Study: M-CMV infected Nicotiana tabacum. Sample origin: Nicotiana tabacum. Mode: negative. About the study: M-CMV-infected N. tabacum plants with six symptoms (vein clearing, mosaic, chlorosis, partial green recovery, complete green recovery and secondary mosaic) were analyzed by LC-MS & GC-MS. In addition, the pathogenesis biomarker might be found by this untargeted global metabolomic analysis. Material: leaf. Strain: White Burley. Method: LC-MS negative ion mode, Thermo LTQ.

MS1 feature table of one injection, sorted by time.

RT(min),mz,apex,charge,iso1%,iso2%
4.35,644.5,1.6e3,-,-,-
4.35,338.3,1.6e3,-,-,-
4.35,662.4,1.6e3,-,-,-
4.35,401.2,1.2e3,-,-,-
4.35,339.3,1.1e3,-,-,-
4.35,142.1,1.0e3,-,-,-
4.35,517.5,9.7e2,-,-,-
4.35,555.3,9.4e2,-,-,-
4.35,461.5,8.9e2,-,-,-
4.35,442.3,8.3e2,-,-,-
4.35,669.5,7.6e2,1,67,-
4.35,424.9,7.3e2,-,-,-
4.35,567.3,7.3e2,-,-,-
4.36,245.0,1.0e3,-,-,-
4.36,440.7,9.1e2,-,-,-
4.37,236.2,4.2e3,-,-,-
4.37,273.1,3.9e3,-,-,-
4.37,266.5,1.1e3,-,-,-
4.37,216.4,9.5e2,-,-,-
4.37,344.4,8.8e2,-,-,-
4.37,687.5,7.9e2,1,62,-
4.37,669.0,7.9e2,-,-,-
4.37,487.2,7.5e2,-,-,-
4.38,273.4,1.9e3,-,-,-
4.38,465.3,1.8e3,1,34,25
4.38,762.5,1.2e3,1,69,-
4.38,445.4,1.2e3,-,-,-
4.38,363.1,1.2e3,-,-,-
4.38,607.2,1.2e3,-,-,-
4.38,761.4,1.2e3,-,-,-
4.38,285.3,1.0e3,-,-,-
4.38,568.4,8.2e2,-,-,-
4.38,410.5,7.6e2,-,-,-
4.39,715.2,3.8e3,1,45,-
4.39,111.1,1.9e3,-,-,-
4.39,835.7,1.8e3,1,56,-
4.39,538.4,1.0e3,-,-,-
4.39,532.2,9.6e2,-,-,-
4.39,252.2,9.3e2,-,-,-
4.39,454.4,7.5e2,-,-,-
4.39,349.3,4.4e3,-,-,-
4.39,371.2,3.6e3,-,-,-
4.39,323.3,2.6e3,-,-,-
4.39,399.3,1.4e3,-,-,-
4.39,432.9,1.3e3,-,-,-
4.39,747.2,8.9e2,-,-,-
4.40,579.5,2.0e3,-,-,-
4.40,368.2,1.7e3,-,-,-
4.40,471.3,1.5e3,-,-,-
4.40,391.2,1.3e3,-,-,-
4.40,426.4,1.2e3,-,-,-
4.40,451.4,8.6e2,-,-,-
4.40,646.6,8.3e2,-,-,-
4.40,624.4,7.8e2,-,-,-
4.40,456.6,7.5e2,-,-,-
4.40,843.7,7.3e2,-,-,-
4.41,661.1,3.2e3,-,-,-
4.41,409.3,2.4e3,-,-,-
4.41,412.4,2.1e3,-,-,-
4.41,449.3,2.0e3,1,28,-
4.41,657.4,1.6e3,-,-,-
4.41,704.5,1.2e3,-,-,-
4.41,518.4,8.8e2,-,-,-
4.42,434.9,3.8e3,1,21,-
4.42,367.2,2.5e3,-,-,-
4.42,364.6,1.5e3,-,-,-
4.42,723.7,1.0e3,-,-,-
4.42,228.4,3.4e3,-,-,-
4.42,457.2,1.4e3,-,-,-
4.42,444.5,1.1e3,-,-,-
4.42,458.3,1.0e3,-,-,-
4.42,395.1,1.0e3,-,-,-
4.42,206.2,8.3e2,-,-,-
4.42,580.5,7.8e2,-,-,-
4.42,798.7,7.7e2,-,-,-
4.42,427.3,7.7e2,-,-,-
4.42,840.2,7.2e2,-,-,-
4.43,825.3,4.5e3,1,58,-
4.43,847.5,2.9e3,1,44,-
4.43,401.3,2.8e3,-,-,-
4.43,671.5,1.6e3,1,45,-
4.43,425.3,1.3e3,-,-,-
4.43,435.3,1.2e3,-,-,-
4.43,723.3,1.2e3,-,-,-
4.43,591.5,1.0e3,-,-,-
4.43,522.7,8.6e2,-,-,-
4.43,864.2,8.6e2,1,63,-
4.43,887.5,7.8e2,-,-,-
4.44,724.6,1.2e3,-,-,-
4.44,869.4,1.1e3,1,39,-
4.44,314.2,9.6e2,-,-,-
4.44,469.3,9.5e2,-,-,-
4.44,491.2,7.2e2,-,-,-
4.45,715.2,3.4e3,1,45,-
4.45,531.4,3.2e3,1,38,-
4.45,144.2,2.7e3,-,-,-
4.45,280.7,2.2e3,-,-,-
4.45,277.2,1.2e3,-,-,-
4.45,535.2,9.2e2,-,-,-
4.45,615.4,8.9e2,-,-,-
